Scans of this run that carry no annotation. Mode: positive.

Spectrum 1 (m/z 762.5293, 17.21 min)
[375.176:100] | [431.239:37] | [319.112:10]
[487.303:6] | [276.235:4] | [241.197:3]
[259.209:2]

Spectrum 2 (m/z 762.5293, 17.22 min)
[487.298:100] | [431.244:24] | [276.212:10]
[375.188:7] | [488.175:2]

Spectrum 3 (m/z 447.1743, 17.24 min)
[447.175:100] | [259.016:16] | [117.011:13]
[177.033:9] | [147.119:9] | [417.164:7]
[391.112:6] | [223.055:4] | [361.101:4]
[147.022:4] | [279.118:3] | [165.033:3]
[229.005:3] | [335.049:3] | [215.146:3]
[271.209:2] | [387.154:2] | [159.082:1]
[215.086:1] | [331.090:1] | [241.006:1]
[210.994:1] | [305.037:1] | [161.134:1]
[159.023:1] | [241.065:1] | [189.166:1]
[335.180:1] | [91.055:1] | [297.128:1]
[193.043:1] | [133.103:1]

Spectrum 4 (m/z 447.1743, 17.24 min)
[391.088:100] | [335.069:66] | [417.139:45]
[241.143:32] | [361.094:25] | [176.985:24]
[271.185:18] | [279.098:16] | [215.049:13]
[258.978:9] | [223.071:8] | [146.965:5]
[159.045:5] | [387.205:5] | [305.064:4]
[331.065:4] | [185.064:3] | [429.247:3]
[373.071:2] | [335.859:2]

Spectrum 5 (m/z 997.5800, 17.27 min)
[510.304:100] | [509.281:57] | [511.290:55]
[941.575:4] | [512.007:3]

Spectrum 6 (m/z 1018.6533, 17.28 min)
[531.380:100] | [532.337:95] | [1001.214:10]
[635.163:8] | [991.091:5] | [725.117:5]
[533.951:5] | [853.736:5] | [989.407:3]
[851.440:3] | [945.442:3] | [432.410:3]
[815.638:2] | [799.715:2]

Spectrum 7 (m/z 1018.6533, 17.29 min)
[532.253:100] | [531.252:49] | [962.365:6]
[1000.755:6] | [464.307:5] | [533.078:4]
[867.509:4] | [510.432:3] | [405.386:3]
[675.275:2]

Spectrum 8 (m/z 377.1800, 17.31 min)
[377.182:100] | [321.119:65] | [320.116:27]
[265.055:9] | [264.053:9] | [263.050:3]
[319.113:3] | [375.158:2]

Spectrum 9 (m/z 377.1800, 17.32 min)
[320.153:100] | [321.125:41] | [319.185:22]
[264.099:3]

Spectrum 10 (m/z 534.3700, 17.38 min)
[377.182:100] | [376.179:89] | [433.245:69]
[432.243:43] | [375.173:22] | [489.308:21]
[431.224:9] | [320.114:7] | [488.306:7]
[360.287:3] | [256.323:3] | [392.434:3]
[474.107:3] | [139.130:3] | [109.969:3]
[301.184:3] | [416.404:3] | [288.176:3]

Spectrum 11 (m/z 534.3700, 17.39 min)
[488.318:100] | [489.298:55] | [432.260:22]
[433.206:12] | [487.337:11] | [431.248:5]

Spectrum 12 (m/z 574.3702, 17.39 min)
[375.175:100] | [431.239:93] | [487.303:38]
[395.749:4] | [359.136:4] | [357.068:4]
[452.202:4] | [401.176:4] | [304.207:3]
[222.829:3]

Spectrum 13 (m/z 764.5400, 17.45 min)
[432.242:100] | [376.180:97] | [375.176:72]
[433.245:61] | [431.239:45] | [377.182:40]
[488.306:34] | [489.308:29] | [276.236:10]
[277.239:9] | [487.305:7] | [469.050:4]
[261.224:4] | [278.251:4] | [206.246:4]
[299.733:4] | [150.109:3] | [588.972:3]
[250.257:3]

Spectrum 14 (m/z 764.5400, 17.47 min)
[488.316:100] | [489.286:89] | [487.324:45]
[432.216:25] | [433.208:19] | [431.252:15]
[277.176:9] | [276.157:8] | [278.208:7]
[376.250:7] | [375.160:6] | [377.272:3]

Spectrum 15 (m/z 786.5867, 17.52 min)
[282.282:100] | [375.176:62] | [431.239:37]
[265.255:13] | [487.303:11] | [247.245:7]
[184.074:4] | [559.859:3] | [319.116:3]

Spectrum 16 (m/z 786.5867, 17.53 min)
[282.218:100] | [300.216:56] | [487.244:11]
[768.468:7] | [247.267:6] | [265.296:5]
[431.240:3]

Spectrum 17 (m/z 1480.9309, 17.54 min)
[995.675:100] | [939.380:42] | [1426.091:21]
[827.386:8] | [1002.342:5]

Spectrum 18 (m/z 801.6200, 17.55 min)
[219.144:100] | [784.478:38] | [745.537:18]
[783.493:11] | [746.326:8] | [203.109:7]
[727.763:6] | [672.441:5] | [728.604:5]
[315.333:5] | [313.363:4] | [759.323:4]
[616.149:4] | [679.618:3] | [314.275:3]
[692.356:3] | [278.268:3] | [610.180:2]
[560.402:2]

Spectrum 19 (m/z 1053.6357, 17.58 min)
[995.904:100] | [567.285:56] | [997.626:53]
[729.475:31] | [567.886:29] | [1036.695:28]
[669.356:16] | [998.876:14] | [794.862:12]
[801.664:11] | [419.450:11] | [1019.540:11]
[706.272:10] | [563.339:10] | [925.539:10]
[412.244:9] | [895.859:9]

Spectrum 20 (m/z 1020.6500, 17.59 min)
[512.674:100] | [1002.807:95] | [574.295:68]
[532.334:67] | [1003.626:63] | [978.532:47]
[802.348:29] | [533.276:19]

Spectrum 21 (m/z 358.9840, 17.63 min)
[211.993:100] | [303.065:95] | [341.283:92]
[283.060:58] | [340.343:58] | [116.046:30]
[287.891:19] | [207.214:13] | [312.334:12]
[289.303:12] | [230.009:11] | [342.331:11]
[331.242:11] | [285.346:9] | [249.278:8]
[233.123:8] | [327.245:7] | [149.003:7]
[237.115:7] | [247.114:7] | [235.131:6]
[171.174:6] | [291.138:6] | [286.170:6]
[231.083:6] | [201.110:5] | [242.167:5]
[264.312:5] | [322.302:5] | [305.183:4]
[266.331:4] | [261.295:4] | [217.167:4]
[209.961:4] | [239.087:3]

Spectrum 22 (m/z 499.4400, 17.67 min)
[481.296:100] | [443.204:32] | [425.263:19]
[471.339:14] | [482.390:13] | [314.367:11]
[490.880:9] | [463.539:7] | [309.318:7]
[399.815:6] | [439.352:6] | [427.087:5]
[256.181:4] | [451.461:4] | [467.273:4]
[464.377:3] | [353.298:3] | [335.107:3]
[397.237:3] | [404.094:3] | [229.273:3]
[375.362:2] | [257.259:2] | [365.443:2]
[316.217:2]

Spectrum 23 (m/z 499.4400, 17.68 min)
[481.338:100] | [443.296:54] | [471.329:23]
[314.296:15] | [490.537:14] | [482.339:12]
[359.264:9] | [419.401:8] | [439.295:8]
[441.315:6] | [415.204:6] | [387.117:6]
[318.369:6] | [343.007:5] | [216.963:5]
[455.206:5] | [271.263:4] | [382.246:4]
[373.945:4] | [444.159:4] | [313.229:4]
[285.248:4] | [453.456:4] | [495.962:4]
[425.285:3] | [274.886:3] | [463.333:3]
[450.255:3] | [428.443:3] | [452.352:3]
[435.478:3] | [210.976:3] | [401.190:3]
[228.998:3] | [283.863:2] | [289.120:2]

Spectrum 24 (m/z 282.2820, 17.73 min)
[282.282:100] | [247.245:30] | [265.256:28]
[97.102:14] | [114.093:11] | [111.118:10]
[135.118:10] | [95.087:9] | [128.108:9]
[149.134:8] | [109.102:8] | [142.124:7]
[121.103:6] | [100.077:6] | [163.150:6]
[156.140:6] | [111.082:5] | [123.118:5]
[177.166:5] | [125.098:5] | [139.113:4]
[170.156:4] | [125.134:4] | [97.066:4]
[184.172:4] | [212.203:3] | [198.188:3]
[191.182:3] | [226.219:3] | [137.134:3]
[153.129:3] | [151.150:3] | [107.087:3]
[167.145:3] | [165.166:2] | [181.161:2]

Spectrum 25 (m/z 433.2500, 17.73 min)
[245.000:100] | [377.095:61] | [147.118:50]
[321.032:36] | [377.182:23] | [98.985:21]
[279.118:16] | [223.054:12] | [431.224:10]
[215.144:10] | [201.151:9] | [189.166:9]
[163.017:6] | [161.135:5] | [321.118:5]
[320.114:5] | [226.989:4] | [433.253:4]
[159.082:4] | [210.954:3] | [151.017:3]
[319.103:3]

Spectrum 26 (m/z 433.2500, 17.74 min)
[377.172:100] | [376.194:19] | [321.079:17]
[279.157:16] | [245.045:7] | [215.207:5]
[223.018:5] | [375.282:3]

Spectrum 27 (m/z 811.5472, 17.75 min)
[487.288:100] | [325.243:50] | [431.217:31]
[290.180:25] | [375.169:14] | [294.197:8]
[277.152:5] | [307.206:4] | [289.216:2]
[488.229:2]

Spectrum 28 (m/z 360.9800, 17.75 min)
[116.054:100] | [231.973:18] | [360.981:13]
[117.058:9] | [118.050:6] | [229.975:4]
[241.969:3]

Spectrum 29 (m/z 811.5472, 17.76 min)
[487.296:100] | [325.242:42] | [431.224:29]
[290.196:23] | [375.179:14] | [294.209:8]
[277.255:5] | [307.233:5] | [289.253:2]

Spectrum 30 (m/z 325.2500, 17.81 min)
[114.093:100] | [149.134:41] | [196.135:39]
[290.215:34] | [135.118:25] | [128.108:23]
[262.220:21] | [93.071:15] | [95.087:14]
[100.077:14] | [159.119:13] | [107.087:13]
[112.077:13] | [195.140:13] | [126.093:10]
[121.102:9] | [97.066:9] | [307.265:8]
[277.221:8] | [177.129:8] | [253.220:8]
[109.103:7] | [123.118:7] | [140.144:7]
[111.082:7] | [163.150:6] | [209.154:6]
[98.061:6] | [271.230:5] | [125.096:4]
[133.102:4] | [173.135:4] | [97.102:4]
[181.125:4] | [168.141:4] | [147.117:4]

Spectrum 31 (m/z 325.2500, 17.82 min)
[290.205:100] | [294.190:43] | [307.230:18]
[289.221:17] | [114.125:12] | [253.277:10]
[196.167:7] | [277.251:6] | [278.320:4]
[212.149:4] | [128.046:3] | [308.235:3]
[195.172:3] | [100.020:3] | [213.118:2]
[110.143:2] | [262.233:2] | [226.241:2]

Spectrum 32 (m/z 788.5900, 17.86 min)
[283.285:100] | [282.282:81] | [184.076:48]
[227.205:34] | [664.624:27] | [223.157:21]
[370.858:21] | [154.034:19]

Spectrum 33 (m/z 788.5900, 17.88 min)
[283.251:100] | [282.260:88] | [301.258:49]
[300.241:43] | [771.517:33] | [284.228:28]
[770.588:25] | [302.193:18] | [247.262:9]
[489.367:8] | [753.448:8] | [265.227:8]
[488.404:7] | [487.413:7] | [266.277:6]
[248.233:5] | [732.228:4] | [184.075:4]
[463.519:4] | [772.584:4] | [229.284:3]
[657.536:3] | [432.299:3] | [738.498:2]
[457.454:2] | [389.252:2] | [634.296:2]
[759.458:2] | [714.523:2] | [744.432:2]

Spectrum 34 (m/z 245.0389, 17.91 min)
[182.044:100] | [217.124:41] | [133.094:13]
[175.178:11] | [147.164:10] | [189.181:10]
[149.102:7] | [137.161:7] | [161.101:6]
[181.026:6] | [182.905:6] | [135.103:5]
[227.127:4] | [177.207:3]

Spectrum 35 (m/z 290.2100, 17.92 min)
[194.107:100] | [262.237:70] | [273.218:42]
[272.236:37] | [192.111:21] | [188.133:14]
[178.103:14] | [206.232:12] | [255.168:11]
[152.113:9] | [119.082:9] | [147.067:8]
[180.116:6] | [160.188:5] | [161.123:5]
[204.188:4] | [133.136:4] | [179.125:4]
[237.191:4] | [244.275:4] | [220.197:4]
[189.160:3] | [95.098:3] | [177.180:3]
[194.892:3] | [143.146:3] | [184.114:3]
[205.189:3] | [170.189:3] | [213.232:3]
[121.117:3] | [123.136:3] | [164.173:2]
[150.137:2] | [138.137:2]

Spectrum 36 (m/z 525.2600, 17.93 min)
[525.258:100] | [469.123:1]

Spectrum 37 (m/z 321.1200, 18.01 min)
[265.055:100] | [321.118:100] | [264.053:34]
[263.048:5]

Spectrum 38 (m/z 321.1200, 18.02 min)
[265.049:100] | [264.043:50] | [263.054:8]

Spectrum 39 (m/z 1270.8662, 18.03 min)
[1214.965:100] | [784.718:41] | [783.600:15]
[1158.890:13] | [741.550:7] | [1252.953:7]
[672.379:6] | [770.434:4] | [1215.691:3]

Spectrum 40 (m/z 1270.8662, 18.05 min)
[1214.933:100] | [784.654:41] | [1252.882:14]
[783.398:13] | [1158.811:11] | [743.437:11]
[727.622:10] | [1126.001:9] | [1213.902:8]
[1035.485:5] | [1157.917:4]

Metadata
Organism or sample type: Mus musculus
Mass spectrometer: LTQ Orbitrap Velos
Preparation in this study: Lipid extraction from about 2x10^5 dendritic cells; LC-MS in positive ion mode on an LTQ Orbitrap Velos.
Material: dendritic cells
Time: 0 h
Method: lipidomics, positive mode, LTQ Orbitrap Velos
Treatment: untreated
Dataset: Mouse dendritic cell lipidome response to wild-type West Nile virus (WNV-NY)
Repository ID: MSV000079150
